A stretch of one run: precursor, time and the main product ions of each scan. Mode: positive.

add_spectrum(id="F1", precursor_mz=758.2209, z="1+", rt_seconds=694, peaks=[(91.0579, 38.3), (149.0448, 27.6), (167.0555, 30.1), (225.0429, 21.4), (239.0951, 23.2), (281.0515, 13.9), (299.0617, 100.0), (344.9759, 14.0), (359.0282, 41.9), (415.0360, 13.1)])

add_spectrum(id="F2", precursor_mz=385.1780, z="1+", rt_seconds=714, peaks=[(76.0126, 5.5), (81.0704, 11.6), (82.0738, 6.2), (83.0863, 7.1), (95.0860, 9.6), (109.1016, 9.1), (121.1016, 7.8), (302.2924, 13.0), (320.3035, 16.4), (385.1780, 100.0)])

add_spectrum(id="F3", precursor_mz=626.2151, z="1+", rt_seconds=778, peaks=[(91.0579, 71.5), (223.0637, 45.6), (225.0429, 41.9), (268.9784, 22.1), (285.0096, 67.0), (299.0617, 77.5), (355.0700, 100.0), (359.0287, 39.5), (371.1010, 29.9), (373.0803, 15.2)])

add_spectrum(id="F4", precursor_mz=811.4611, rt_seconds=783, peaks=[(270.9859, 26.1), (273.1805, 9.1), (313.2735, 11.5), (314.2769, 7.3), (329.0275, 39.0), (550.4921, 8.5), (555.2212, 38.3), (583.2526, 48.9), (585.4479, 26.5), (811.4614, 100.0)])

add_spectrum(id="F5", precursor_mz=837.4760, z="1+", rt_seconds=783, peaks=[(184.0740, 2.1), (198.9645, 2.3), (270.9858, 13.5), (288.9955, 3.9), (299.1967, 5.7), (301.2138, 3.1), (329.0275, 22.5), (581.2357, 24.2), (583.2522, 39.1), (837.4767, 100.0)])

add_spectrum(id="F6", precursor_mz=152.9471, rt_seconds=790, peaks=[(88.0047, 21.5), (88.9529, 20.1), (89.0025, 100.0), (98.0077, 57.5), (100.0150, 37.1), (111.9688, 87.4), (117.9598, 47.6), (129.9793, 29.5), (130.0168, 19.5), (135.9703, 25.0)])

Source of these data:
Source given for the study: environmental samples
Instrument: Q Exactive
Preparation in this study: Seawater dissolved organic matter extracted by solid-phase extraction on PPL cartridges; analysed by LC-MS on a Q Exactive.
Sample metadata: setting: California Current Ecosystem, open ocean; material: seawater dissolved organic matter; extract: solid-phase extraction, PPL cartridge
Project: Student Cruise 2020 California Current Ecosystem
